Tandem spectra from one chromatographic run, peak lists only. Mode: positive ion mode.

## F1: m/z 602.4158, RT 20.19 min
• 67.0260 | 22
• 71.0970 | 21
• 104.0991 | 573
• 116.1210 | 28
• 142.0571 | 36
• 147.0820 | 71
• 439.3980 | 88
• 441.3101 | 24
• 455.3070 | 35
• 465.5191 | 28
• 528.3370 | 48
• 537.2161 | 22
• 542.8550 | 40
• 543.3391 | 999
• 584.5051 | 65

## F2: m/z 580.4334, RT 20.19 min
• 81.0170 | 49
• 86.1010 | 50
• 102.0980 | 38
• 104.1380 | 779
• 123.1421 | 88
• 184.0101 | 960
• 185.0000 | 295
• 186.0301 | 210
• 187.0580 | 40
• 191.2181 | 49
• 197.0150 | 101
• 309.1550 | 289
• 411.0660 | 40
• 411.8380 | 40
• 412.3280 | 71
• 413.4761 | 79
• 441.3360 | 999
• 464.3321 | 79
• 529.5620 | 62
• 564.3790 | 264
• 564.8870 | 62
• 565.3271 | 104

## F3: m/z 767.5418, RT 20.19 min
• 80.9610 | 29
• 102.1240 | 41
• 123.0920 | 142
• 184.0840 | 89
• 283.2671 | 141
• 300.0830 | 21
• 340.3720 | 999
• 366.3560 | 85
• 422.4750 | 30
• 441.3181 | 32

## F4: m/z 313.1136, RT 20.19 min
• 56.9631 | 32
• 91.0561 | 999
• 99.0450 | 21
• 149.0280 | 489
• 225.0110 | 29

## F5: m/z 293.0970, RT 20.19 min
• 57.0271 | 192
• 58.9780 | 46
• 69.0601 | 75
• 70.9941 | 164
• 81.0140 | 63
• 82.9761 | 84
• 95.0701 | 94
• 97.0291 | 64
• 101.0601 | 371
• 107.0320 | 34
• 109.1230 | 59
• 111.0770 | 48
• 121.0260 | 78
• 122.9441 | 446
• 135.0990 | 42
• 148.9861 | 999
• 153.1211 | 38
• 197.0540 | 77
• 209.1350 | 33
• 233.0880 | 35
• 237.0680 | 37
• 275.1580 | 43

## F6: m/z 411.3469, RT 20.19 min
• 56.9860 | 999
• 67.0251 | 195
• 71.0110 | 726
• 80.9410 | 391
• 83.0171 | 459
• 95.1060 | 885
• 97.1350 | 622
• 109.0561 | 732
• 111.0880 | 362
• 121.1090 | 160
• 123.0510 | 340
• 127.0960 | 599
• 135.1001 | 166
• 137.1050 | 178
• 150.9901 | 356
• 175.0300 | 164
• 211.0761 | 249
• 299.3071 | 214
• 327.0180 | 452
• 355.3480 | 329
• 369.1511 | 167
• 393.3130 | 156

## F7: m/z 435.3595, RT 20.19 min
• 68.9970 | 97
• 71.0630 | 76
• 81.1060 | 72
• 83.0870 | 52
• 95.0610 | 57
• 97.1300 | 51
• 98.9301 | 999
• 102.0560 | 61
• 109.0630 | 43
• 119.1070 | 81
• 123.0641 | 103
• 148.9810 | 64
• 151.0221 | 39
• 202.0260 | 49
• 285.0351 | 48
• 291.3350 | 52
• 323.2380 | 41
• 335.0891 | 72
• 375.3610 | 49
• 379.2650 | 248
• 399.2510 | 67
• 417.4000 | 120

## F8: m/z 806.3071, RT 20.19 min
• 71.0070 | 64
• 74.0040 | 94
• 78.9930 | 66
• 81.0260 | 999
• 83.0960 | 243
• 99.9621 | 51
• 126.1160 | 46
• 137.1551 | 209
• 138.1210 | 61
• 142.1100 | 83
• 152.1431 | 50
• 168.1521 | 89
• 180.0820 | 427
• 184.2271 | 352
• 198.1620 | 635
• 216.2510 | 87
• 267.2390 | 58
• 310.2550 | 102
• 311.2430 | 52
• 490.0381 | 907
• 534.0560 | 173
• 646.1270 | 60

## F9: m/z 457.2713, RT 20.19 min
• 56.9200 | 79
• 80.9371 | 91
• 82.9660 | 96
• 95.0790 | 127
• 101.1151 | 365
• 102.1080 | 163
• 123.0600 | 80
• 127.0650 | 55
• 163.1240 | 79
• 194.9900 | 56
• 215.1091 | 58
• 233.0191 | 52
• 234.7720 | 55
• 245.9280 | 88
• 315.2060 | 181
• 335.1290 | 104
• 345.0861 | 239
• 383.1570 | 83
• 397.2570 | 98
• 401.2371 | 999
• 439.5201 | 117
• 440.3250 | 64

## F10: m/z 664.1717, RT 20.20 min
• 68.9200 | 55
• 97.0710 | 36
• 112.1110 | 88
• 150.9401 | 36
• 168.1570 | 999
• 184.0160 | 80
• 385.6600 | 50
• 413.7310 | 156
• 428.0450 | 47
• 428.8870 | 36
• 455.7620 | 134
• 469.7661 | 46
• 470.4931 | 43
• 470.9041 | 72
• 496.7240 | 37
• 497.9180 | 189
• 511.9240 | 35
• 512.8870 | 161
• 527.1170 | 48
• 540.0311 | 229
• 579.6990 | 59
• 621.9240 | 167

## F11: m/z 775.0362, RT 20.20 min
• 183.9941 | 233
• 297.1151 | 550
• 310.2580 | 246
• 311.2241 | 475
• 425.8240 | 650
• 440.8230 | 268
• 441.9010 | 346
• 466.8900 | 267
• 467.8290 | 999
• 482.8150 | 401
• 491.4510 | 260
• 495.2131 | 223
• 509.8270 | 730
• 510.2420 | 272
• 513.7740 | 451
• 514.9690 | 223
• 536.9070 | 285
• 541.8090 | 940
• 578.0110 | 631
• 605.0610 | 437
• 714.7631 | 615
• 715.1830 | 266

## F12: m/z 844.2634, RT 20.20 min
• 73.8980 | 90
• 80.9870 | 76
• 184.0140 | 122
• 328.2260 | 87
• 473.5531 | 86
• 474.8881 | 71
• 571.3150 | 73
• 589.9220 | 999
• 603.8741 | 85
• 614.9860 | 83
• 615.9670 | 82
• 634.0540 | 160
• 658.1520 | 169
• 661.6340 | 212
• 702.1270 | 100
• 706.9190 | 94
• 713.2530 | 135
• 714.2751 | 125
• 754.8240 | 72
• 798.3870 | 104
• 800.3730 | 83
• 802.0760 | 82

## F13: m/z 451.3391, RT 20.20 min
• 56.9430 | 243
• 69.0780 | 129
• 71.0660 | 261
• 81.0570 | 110
• 83.0220 | 228
• 86.0461 | 89
• 97.1170 | 131
• 109.1080 | 173
• 113.1291 | 83
• 121.1090 | 154
• 135.0621 | 144
• 141.1610 | 164
• 149.0390 | 196
• 150.9660 | 107
• 155.1290 | 77
• 165.0000 | 265
• 239.1540 | 79
• 311.1171 | 89
• 339.2500 | 176
• 395.2650 | 662
• 415.3140 | 229
• 433.4550 | 999

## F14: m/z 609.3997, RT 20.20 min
• 73.0700 | 94
• 83.0970 | 60
• 85.0400 | 47
• 91.0390 | 53
• 97.0350 | 81
• 111.1370 | 54
• 140.9880 | 80
• 151.0230 | 999
• 167.0170 | 345
• 168.1160 | 130
• 174.9931 | 83
• 221.1280 | 74
• 238.9221 | 84
• 285.0170 | 99
• 299.1281 | 138
• 355.1190 | 585
• 415.0021 | 48
• 417.3850 | 381
• 433.2561 | 72
• 434.4391 | 706
• 482.4010 | 150
• 557.2700 | 71

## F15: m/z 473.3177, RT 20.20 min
• 58.9160 | 31
• 88.0940 | 41
• 102.1070 | 21
• 109.1261 | 21
• 123.0570 | 47
• 143.1540 | 27
• 165.1220 | 25
• 202.2030 | 36
• 305.0110 | 62
• 305.3200 | 78
• 361.1981 | 999
• 361.9331 | 24
• 417.2860 | 488
• 445.1430 | 27
• 455.3781 | 42

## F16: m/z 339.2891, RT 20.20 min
• 54.9371 | 148
• 56.9961 | 420
• 66.8941 | 154
• 69.0811 | 386
• 71.0180 | 299
• 81.0230 | 278
• 83.1070 | 408
• 84.0321 | 76
• 85.0470 | 177
• 97.1230 | 415
• 98.0760 | 94
• 109.0770 | 195
• 121.1490 | 163
• 122.9961 | 96
• 125.1601 | 86
• 135.0430 | 180
• 149.0961 | 114
• 177.0640 | 129
• 233.1051 | 162
• 283.2201 | 999
• 304.3241 | 115
• 321.2910 | 124

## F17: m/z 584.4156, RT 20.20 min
• 67.0181 | 123
• 70.9890 | 68
• 81.0360 | 245
• 84.9700 | 85
• 89.1190 | 183
• 95.0400 | 93
• 115.0611 | 278
• 123.1121 | 999
• 132.9751 | 289
• 138.0440 | 527
• 165.0150 | 115
• 177.1800 | 87
• 209.0941 | 103
• 311.2870 | 63
• 312.2800 | 73
• 315.1750 | 314
• 328.1470 | 163
• 340.2430 | 115
• 371.3300 | 74
• 441.3060 | 127
• 442.3430 | 95
• 443.4180 | 132

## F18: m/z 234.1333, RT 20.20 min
• 42.9031 | 67
• 55.0010 | 199
• 56.9110 | 82
• 58.9650 | 62
• 70.9821 | 54
• 82.9751 | 82
• 85.0870 | 50
• 88.9960 | 83
• 93.0530 | 28
• 98.9371 | 37
• 101.0520 | 136
• 107.0771 | 47
• 111.0020 | 411
• 127.0390 | 30
• 129.0810 | 60
• 138.9211 | 58
• 146.9031 | 28
• 155.0540 | 455
• 173.1170 | 909
• 192.1331 | 44
• 199.1160 | 111
• 217.0230 | 999

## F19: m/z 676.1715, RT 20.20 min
• 81.0820 | 433
• 82.0720 | 174
• 95.0981 | 322
• 137.1770 | 100
• 180.1241 | 110
• 181.0650 | 204
• 198.1881 | 274
• 199.2320 | 392
• 356.7231 | 457
• 371.7450 | 103
• 384.7510 | 625
• 385.2440 | 102
• 399.6730 | 254
• 400.7340 | 174
• 426.7870 | 681
• 441.7410 | 220
• 468.9000 | 803
• 483.9080 | 323
• 510.8540 | 568
• 525.9550 | 403
• 553.0370 | 999
• 584.8981 | 160

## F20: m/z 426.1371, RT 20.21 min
• 71.0761 | 103
• 84.9901 | 109
• 95.1111 | 127
• 101.0321 | 167
• 122.8671 | 110
• 131.0100 | 112
• 184.0921 | 110
• 201.9940 | 268
• 229.0160 | 999
• 231.0450 | 111
• 270.7840 | 138
• 271.1850 | 186
• 297.8321 | 129
• 311.0940 | 115
• 326.2591 | 387
• 349.0290 | 185
• 355.8400 | 604
• 368.3270 | 236
• 370.0031 | 99
• 370.3550 | 95
• 383.7820 | 144
• 408.4680 | 122

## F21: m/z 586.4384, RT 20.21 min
• 71.0891 | 113
• 80.9600 | 178
• 83.0030 | 112
• 100.0650 | 999
• 102.0360 | 136
• 122.9980 | 199
• 127.0350 | 81
• 133.0420 | 93
• 136.9770 | 85
• 286.0950 | 221
• 341.1960 | 79
• 375.0530 | 139
• 431.2250 | 272
• 439.4231 | 78
• 487.3711 | 194
• 487.8000 | 95
• 499.1240 | 116
• 499.4360 | 89
• 513.3121 | 212
• 530.4700 | 107
• 551.3051 | 128
• 568.2491 | 95

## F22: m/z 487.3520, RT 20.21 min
• 319.2400 | 118
• 375.2860 | 999
• 431.2530 | 472

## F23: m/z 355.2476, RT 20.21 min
• 57.0010 | 186
• 67.0230 | 231
• 68.9201 | 32
• 70.9950 | 63
• 72.9940 | 654
• 81.0801 | 37
• 85.0240 | 148
• 91.0820 | 632
• 95.0820 | 103
• 109.0810 | 45
• 113.0880 | 181
• 123.0181 | 46
• 131.0600 | 37
• 147.0690 | 41
• 161.0771 | 32
• 165.0050 | 47
• 249.0460 | 44
• 267.1581 | 79
• 268.9950 | 210
• 277.1011 | 36
• 284.9680 | 999
• 337.1730 | 52

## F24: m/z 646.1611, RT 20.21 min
• 69.0331 | 277
• 70.0560 | 179
• 73.9790 | 229
• 83.0620 | 395
• 84.0300 | 109
• 86.9920 | 76
• 184.0160 | 169
• 186.9450 | 62
• 189.2201 | 54
• 326.2191 | 62
• 433.0780 | 64
• 467.4090 | 55
• 489.4840 | 72
• 490.0570 | 805
• 490.9871 | 999
• 495.6960 | 54
• 531.5680 | 59
• 533.7830 | 99
• 534.1510 | 97
• 535.0680 | 347
• 603.2111 | 168
• 629.2960 | 64

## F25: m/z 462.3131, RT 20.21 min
• 56.9411 | 69
• 71.0550 | 111
• 73.0710 | 154
• 74.0600 | 414
• 91.0850 | 138
• 148.9300 | 262
• 151.0441 | 77
• 167.0540 | 114
• 171.2130 | 101
• 223.1500 | 71
• 279.1210 | 174
• 334.9621 | 63
• 343.0080 | 190
• 344.9510 | 69
• 358.9341 | 218
• 359.9190 | 177
• 360.9951 | 999
• 391.1670 | 68
• 408.3000 | 90
• 431.0301 | 418
• 431.4180 | 108
• 446.4230 | 79

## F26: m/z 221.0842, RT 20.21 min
• 55.0190 | 23
• 57.0290 | 49
• 58.9901 | 34
• 72.9351 | 167
• 75.0280 | 77
• 88.9041 | 28
• 91.1160 | 166
• 92.0810 | 35
• 93.0570 | 98
• 94.9290 | 35
• 97.0870 | 35
• 107.0650 | 39
• 121.0650 | 52
• 123.0520 | 38
• 135.0670 | 32
• 139.0540 | 34
• 145.0320 | 30
• 149.0110 | 999
• 163.1470 | 26
• 176.9790 | 88
• 208.8570 | 39
• 209.1670 | 37

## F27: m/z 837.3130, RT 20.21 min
• 70.9940 | 295
• 83.0741 | 234
• 94.9410 | 258
• 104.0271 | 216
• 111.0601 | 301
• 116.0390 | 230
• 121.1320 | 258
• 167.0570 | 273
• 183.9970 | 999
• 265.2151 | 239
• 280.2640 | 788
• 286.9810 | 340
• 298.3031 | 277
• 344.8550 | 239
• 354.8231 | 317
• 356.0940 | 373
• 419.2211 | 437
• 441.5301 | 338
• 490.1690 | 243
• 554.7540 | 268
• 684.5730 | 457
• 819.8871 | 310

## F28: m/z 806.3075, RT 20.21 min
• 69.8980 | 250
• 74.0370 | 145
• 81.0710 | 809
• 83.0330 | 326
• 95.0591 | 767
• 97.0961 | 257
• 109.0000 | 159
• 110.1360 | 157
• 112.0950 | 234
• 137.1690 | 283
• 138.0501 | 243
• 169.1870 | 124
• 180.1720 | 431
• 184.0400 | 999
• 198.2120 | 248
• 312.2161 | 140
• 441.3841 | 169
• 489.9101 | 740
• 491.1490 | 352
• 534.1240 | 176
• 771.1370 | 141
• 772.3250 | 427

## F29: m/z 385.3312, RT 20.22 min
• 56.9590 | 205
• 69.0541 | 138
• 71.0720 | 270
• 72.9861 | 139
• 91.0461 | 106
• 97.0560 | 36
• 99.0270 | 207
• 101.1030 | 52
• 111.1011 | 60
• 115.1200 | 302
• 123.1390 | 41
• 129.0870 | 53
• 142.9870 | 999
• 148.9621 | 140
• 167.0100 | 112
• 221.0650 | 329
• 225.0730 | 768
• 227.0491 | 113
• 239.1051 | 306
• 280.9521 | 35
• 295.0861 | 111
• 298.9951 | 213

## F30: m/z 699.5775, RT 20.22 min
• 80.9980 | 27
• 94.9740 | 33
• 135.0950 | 27
• 148.9370 | 55
• 167.0370 | 28
• 184.0200 | 41
• 221.1540 | 33
• 225.0490 | 56
• 239.1150 | 96
• 239.9991 | 44
• 265.2680 | 120
• 294.9460 | 39
• 296.0240 | 26
• 299.0690 | 71
• 300.0230 | 28
• 339.3380 | 999
• 357.4100 | 35
• 358.0561 | 63
• 368.9950 | 41
• 370.3071 | 42
• 381.2120 | 109
• 603.6021 | 466

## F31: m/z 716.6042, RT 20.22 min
• 184.1031 | 88
• 265.3240 | 46
• 339.2791 | 999
• 357.2620 | 38
• 357.9230 | 29
• 381.3360 | 81
• 385.8030 | 42
• 426.8071 | 32
• 427.7660 | 101
• 442.7500 | 32
• 469.9731 | 43
• 484.9060 | 31
• 510.8220 | 25
• 511.9141 | 73
• 515.9791 | 23
• 579.8240 | 52
• 593.0530 | 20
• 603.6071 | 673
• 606.9990 | 66
• 621.5790 | 35

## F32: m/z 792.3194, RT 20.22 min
• 86.1090 | 81
• 97.1110 | 129
• 121.0930 | 75
• 184.1050 | 999
• 269.3360 | 79
• 294.2360 | 68
• 295.2131 | 117
• 313.2940 | 176
• 489.8770 | 271
• 490.3790 | 149
• 491.0191 | 240
• 492.1580 | 256
• 533.5530 | 75
• 534.1271 | 215
• 534.8051 | 129
• 535.2521 | 80
• 536.2360 | 97
• 555.3151 | 108
• 592.3651 | 236
• 592.7240 | 232
• 608.1461 | 82
• 774.3110 | 382

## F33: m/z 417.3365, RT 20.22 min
• 57.0881 | 251
• 69.0010 | 350
• 83.0640 | 194
• 85.0230 | 191
• 95.0450 | 106
• 97.1200 | 223
• 111.0620 | 127
• 119.0421 | 996
• 120.0130 | 434
• 121.0490 | 203
• 135.1351 | 110
• 149.0331 | 433
• 151.0610 | 385
• 153.0280 | 999
• 179.1270 | 190
• 193.1171 | 124
• 207.0310 | 172
• 249.2370 | 129
• 304.9640 | 157
• 305.3110 | 121
• 347.0340 | 105
• 361.1790 | 531

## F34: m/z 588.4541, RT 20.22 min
• 84.9900 | 33
• 102.0650 | 999
• 103.0741 | 164
• 121.1101 | 27
• 431.2800 | 24
• 432.2430 | 66
• 488.3331 | 25
• 571.4661 | 37

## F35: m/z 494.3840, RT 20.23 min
• 71.0910 | 25
• 74.0711 | 49
• 85.9850 | 34
• 87.9920 | 25
• 95.0551 | 29
• 96.0980 | 109
• 104.0871 | 366
• 107.0991 | 79
• 109.1260 | 121
• 123.1060 | 48
• 134.9741 | 40
• 142.1430 | 28
• 152.0571 | 999
• 183.9850 | 459
• 202.1270 | 35
• 228.1210 | 886
• 353.3490 | 40
• 417.3100 | 32
• 422.3241 | 34
• 445.8811 | 32
• 476.1201 | 52
• 477.3250 | 43

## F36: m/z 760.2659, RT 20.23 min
• 80.9740 | 49
• 82.9920 | 48
• 111.0341 | 71
• 149.0550 | 115
• 167.0710 | 70
• 169.1620 | 55
• 184.0670 | 999
• 185.0670 | 82
• 221.0780 | 61
• 224.9330 | 98
• 239.2630 | 397
• 282.2010 | 584
• 298.9760 | 348
• 299.9100 | 68
• 300.9320 | 58
• 301.2420 | 77
• 358.9431 | 83
• 360.1990 | 54
• 360.9010 | 91
• 416.9550 | 63
• 554.9450 | 53
• 760.2631 | 78

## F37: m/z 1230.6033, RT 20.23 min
• 313.0790 | 68
• 354.9390 | 85
• 411.0060 | 104
• 441.2780 | 700
• 441.7680 | 83
• 460.1440 | 66
• 517.7320 | 59
• 518.9580 | 55
• 619.3960 | 89
• 655.4410 | 53
• 758.8680 | 82
• 796.4230 | 72
• 811.3881 | 286
• 812.0520 | 485
• 812.4410 | 999
• 839.2231 | 123
• 872.7910 | 117
• 925.6271 | 97
• 955.9451 | 89
• 1100.3160 | 94
• 1180.5240 | 81
• 1205.1700 | 70

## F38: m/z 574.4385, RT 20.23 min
• 69.0180 | 27
• 81.0920 | 28
• 88.1180 | 999
• 89.0370 | 253
• 109.0840 | 27
• 150.9090 | 48
• 157.0541 | 71
• 159.1010 | 24
• 164.8950 | 25
• 184.0271 | 34
• 185.1730 | 41
• 355.3360 | 26
• 413.2860 | 29
• 432.2581 | 69
• 441.3040 | 53
• 452.0121 | 29
• 463.0440 | 30
• 488.4080 | 43
• 515.5020 | 43
• 516.3851 | 31
• 519.1640 | 53
• 557.5280 | 150

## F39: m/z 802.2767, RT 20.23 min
• 81.0551 | 59
• 83.0720 | 53
• 85.9541 | 60
• 95.0771 | 115
• 95.9960 | 38
• 97.1220 | 54
• 109.1451 | 64
• 124.1290 | 36
• 135.0461 | 47
• 184.0370 | 999
• 185.0490 | 65
• 211.2071 | 43
• 263.1690 | 157
• 266.1360 | 49
• 280.1910 | 122
• 284.1771 | 47
• 306.2101 | 168
• 324.1111 | 64
• 577.3140 | 37
• 589.8180 | 42
• 784.2651 | 97
• 784.7630 | 60

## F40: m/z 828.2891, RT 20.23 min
• 123.9151 | 79
• 184.0461 | 392
• 226.2231 | 39
• 290.1700 | 35
• 551.9540 | 50
• 570.3570 | 48
• 583.9940 | 59
• 598.0370 | 35
• 598.9590 | 43
• 627.0500 | 38
• 639.8920 | 34
• 641.1130 | 41
• 654.0460 | 38
• 654.9510 | 34
• 670.2031 | 118
• 698.0970 | 269
• 699.1821 | 999
• 699.6230 | 122
• 713.0710 | 102
• 741.1470 | 34
• 755.0471 | 33
• 783.3170 | 52

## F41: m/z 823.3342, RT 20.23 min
• 81.0560 | 356
• 95.1120 | 432
• 124.9970 | 143
• 137.0981 | 188
• 180.1870 | 110
• 184.0310 | 999
• 185.0930 | 181
• 198.1830 | 333
• 284.2410 | 164
• 340.3360 | 195
• 409.0361 | 121
• 433.4480 | 233
• 441.3730 | 226
• 469.0550 | 140
• 489.7491 | 456
• 490.1780 | 241
• 520.2000 | 144
• 640.5780 | 311
• 646.0301 | 112
• 691.4391 | 111
• 748.9920 | 118
• 763.6120 | 160

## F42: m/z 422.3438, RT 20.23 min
• 56.9170 | 377
• 71.0330 | 533
• 72.0370 | 98
• 83.0021 | 61
• 85.0950 | 227
• 86.0830 | 112
• 89.0520 | 999
• 109.0300 | 649
• 127.0100 | 231
• 148.9980 | 349
• 150.0330 | 84
• 151.1050 | 55
• 155.9991 | 183
• 166.8580 | 73
• 170.1930 | 61
• 173.0220 | 51
• 198.1261 | 52
• 202.0871 | 77
• 218.1840 | 89
• 296.2101 | 98
• 314.3070 | 371
• 404.3921 | 224

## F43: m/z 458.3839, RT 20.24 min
• 56.9410 | 22
• 68.9920 | 19
• 71.0401 | 27
• 74.0780 | 45
• 88.1110 | 35
• 89.0550 | 24
• 109.1331 | 38
• 127.1340 | 268
• 153.1230 | 67
• 181.0820 | 113
• 185.0110 | 30
• 199.1810 | 59
• 203.0760 | 106
• 308.2810 | 139
• 308.7000 | 31
• 311.1650 | 23
• 315.1210 | 43
• 345.2630 | 51
• 346.1070 | 101
• 401.2000 | 108
• 402.2680 | 475
• 458.3880 | 999

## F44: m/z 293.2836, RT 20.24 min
• 54.9890 | 43
• 57.0160 | 192
• 58.9750 | 40
• 67.0440 | 40
• 68.9481 | 64
• 70.9641 | 151
• 81.0881 | 74
• 83.0640 | 75
• 85.0760 | 99
• 93.0520 | 39
• 95.1081 | 94
• 101.0640 | 327
• 107.0910 | 36
• 109.0690 | 76
• 121.1020 | 89
• 123.0841 | 435
• 124.9541 | 33
• 134.9650 | 32
• 148.8980 | 999
• 153.0760 | 30
• 197.1021 | 70
• 201.9850 | 29

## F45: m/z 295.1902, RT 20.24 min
• 56.9691 | 98
• 69.0510 | 22
• 73.1040 | 219
• 91.0320 | 226
• 95.0790 | 24
• 97.0930 | 21
• 109.1240 | 23
• 123.1070 | 31
• 221.1270 | 47
• 225.0320 | 999
• 227.1340 | 153

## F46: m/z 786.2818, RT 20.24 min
• 68.9870 | 46
• 70.9861 | 67
• 79.0870 | 53
• 81.0070 | 97
• 83.0780 | 76
• 86.0650 | 35
• 93.0780 | 33
• 95.0930 | 197
• 97.0680 | 101
• 109.0360 | 82
• 112.0480 | 189
• 154.0930 | 34
• 178.9941 | 37
• 184.0390 | 999
• 184.9990 | 44
• 197.2121 | 189
• 247.1711 | 43
• 264.2420 | 46
• 265.2680 | 416
• 290.1610 | 87
• 291.3121 | 56
• 308.2751 | 299

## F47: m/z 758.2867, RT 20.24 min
• 86.0170 | 25
• 148.9780 | 33
• 166.9800 | 27
• 184.1171 | 999
• 225.0541 | 35
• 237.2020 | 74
• 239.0760 | 35
• 280.9150 | 27
• 299.0161 | 215
• 345.0300 | 27
• 355.1280 | 60
• 358.9470 | 95
• 415.0351 | 63
• 429.2581 | 23
• 476.0870 | 135
• 503.0110 | 29
• 520.0660 | 124
• 552.8651 | 22

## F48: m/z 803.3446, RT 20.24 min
• 184.0770 | 149
• 184.9961 | 23
• 270.3141 | 316
• 282.3300 | 999
• 413.2360 | 67

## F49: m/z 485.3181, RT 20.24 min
• 58.9070 | 25
• 89.0330 | 25
• 102.1400 | 59
• 123.0000 | 33
• 184.0990 | 91
• 202.0940 | 122
• 202.9721 | 21
• 228.2690 | 28
• 255.0970 | 49
• 284.1090 | 33
• 285.0991 | 45
• 372.8900 | 21
• 373.2770 | 101
• 385.2930 | 25
• 386.3340 | 20
• 425.3751 | 44
• 429.3020 | 999
• 432.3680 | 26
• 467.4091 | 49

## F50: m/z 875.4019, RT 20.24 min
• 81.1130 | 91
• 88.0411 | 999
• 95.0680 | 163
• 100.0250 | 75
• 137.0380 | 83
• 137.8780 | 62
• 165.8801 | 70
• 184.0090 | 108
• 202.2370 | 63
• 267.2780 | 91
• 310.2960 | 105
• 311.3280 | 179
• 328.2700 | 192
• 369.1790 | 73
• 401.0231 | 69
• 441.3771 | 103
• 449.1740 | 218
• 457.3630 | 291
• 535.3710 | 174
• 677.4010 | 73
• 790.4911 | 80
• 857.3791 | 138

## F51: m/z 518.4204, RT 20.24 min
• 83.0700 | 29
• 100.1261 | 152
• 104.1030 | 94
• 159.0410 | 999
• 265.1870 | 92
• 381.2770 | 911
• 459.2631 | 163

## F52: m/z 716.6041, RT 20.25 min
• 123.1560 | 92
• 184.0031 | 999
• 185.0301 | 52
• 264.2550 | 51
• 311.1980 | 80
• 339.3651 | 378
• 340.4010 | 273
• 358.1671 | 52
• 428.7410 | 94
• 441.2560 | 68
• 442.8810 | 69
• 471.1181 | 61
• 484.6740 | 56
• 513.0291 | 245
• 517.1771 | 57
• 517.7420 | 50
• 523.6501 | 102
• 539.8420 | 51
• 581.0020 | 119
• 604.5700 | 338
• 605.0001 | 137
• 608.0201 | 96

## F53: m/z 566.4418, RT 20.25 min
• 88.1140 | 24
• 97.0290 | 21
• 102.0740 | 24
• 104.0830 | 29
• 283.2590 | 96
• 299.2081 | 23
• 300.1960 | 22
• 340.3430 | 999
• 341.0131 | 28
• 365.9671 | 26
• 366.3250 | 72
• 510.3090 | 25
• 548.2510 | 21

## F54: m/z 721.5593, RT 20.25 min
• 80.9600 | 63
• 94.9440 | 64
• 123.0240 | 92
• 137.1180 | 88
• 184.0491 | 999
• 184.8240 | 80
• 337.2521 | 68
• 340.3470 | 579
• 341.3670 | 119
• 348.9331 | 65
• 366.1901 | 124
• 413.2170 | 102
• 441.2560 | 88
• 441.6720 | 107
• 528.3530 | 105
• 535.4710 | 81
• 540.5200 | 85
• 598.9150 | 75
• 663.5690 | 351
• 663.8920 | 202
• 669.5731 | 63
• 705.6591 | 122

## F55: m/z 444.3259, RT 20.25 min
• 56.9530 | 69
• 71.0181 | 115
• 139.1160 | 139
• 148.9801 | 21
• 151.0860 | 26
• 167.0460 | 21
• 185.0811 | 280
• 203.1380 | 999
• 315.2250 | 21
• 388.2591 | 22

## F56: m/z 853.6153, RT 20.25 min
• 81.0670 | 99
• 123.0851 | 272
• 159.0691 | 48
• 184.0460 | 453
• 202.1490 | 92
• 216.0690 | 848
• 239.2821 | 39
• 242.1880 | 61
• 283.3440 | 337
• 341.3140 | 38
• 356.3421 | 351
• 356.8480 | 44
• 435.3000 | 45
• 438.4181 | 80
• 441.1970 | 118
• 485.2070 | 63
• 530.4100 | 48
• 539.3240 | 84
• 594.4670 | 38
• 599.3980 | 50
• 639.4741 | 999
• 639.8580 | 97

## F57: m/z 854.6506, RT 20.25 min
• 83.1181 | 51
• 85.0880 | 212
• 86.0080 | 60
• 122.9650 | 120
• 124.1211 | 72
• 149.0030 | 244
• 167.0391 | 67
• 184.0710 | 964
• 202.1340 | 168
• 216.1560 | 569
• 217.1400 | 235
• 282.1130 | 59
• 284.2861 | 342
• 356.4180 | 75
• 419.1490 | 49
• 441.3130 | 50
• 451.4151 | 54
• 640.5120 | 681
• 702.2291 | 55
• 754.4750 | 54
• 777.5261 | 51
• 854.6561 | 999

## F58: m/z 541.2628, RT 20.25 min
• 70.9970 | 48
• 88.9410 | 99
• 102.0840 | 100
• 123.1050 | 207
• 124.0761 | 107
• 202.0361 | 55
• 240.9431 | 48
• 270.9970 | 153
• 272.2370 | 73
• 283.2390 | 93
• 284.1400 | 62
• 285.2790 | 79
• 301.3441 | 123
• 340.3300 | 800
• 341.3600 | 999
• 367.3751 | 136
• 423.4341 | 64
• 429.2511 | 178
• 442.3040 | 54
• 485.1940 | 205
• 523.3080 | 107
• 523.7330 | 51

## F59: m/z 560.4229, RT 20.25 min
• 60.0000 | 175
• 74.0210 | 999
• 88.0230 | 170
• 97.0180 | 100
• 102.1170 | 264
• 104.0791 | 200
• 133.0830 | 136
• 156.9500 | 227
• 375.2550 | 572
• 377.2321 | 141
• 399.8271 | 94
• 431.3031 | 675
• 448.2851 | 165
• 458.5150 | 136
• 459.3840 | 159
• 487.4240 | 771
• 504.4060 | 158
• 514.3671 | 95
• 515.4180 | 230
• 542.3240 | 185
• 542.6761 | 106
• 543.4750 | 149

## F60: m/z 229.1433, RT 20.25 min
• 54.9420 | 81
• 57.0150 | 20
• 69.0160 | 125
• 83.0600 | 25
• 95.0500 | 46
• 97.1290 | 21
• 100.0291 | 999
• 105.0291 | 25
• 108.0000 | 49
• 109.0901 | 22
• 114.0971 | 114
• 115.0540 | 67
• 151.1381 | 23
• 159.0970 | 25

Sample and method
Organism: Homo sapiens
Mass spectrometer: Orbitrap Eclipse
Sample: method: MS/MS in quadrupole linear ion trap; material: plasma (NIST SRM 1950 reference material)
Title: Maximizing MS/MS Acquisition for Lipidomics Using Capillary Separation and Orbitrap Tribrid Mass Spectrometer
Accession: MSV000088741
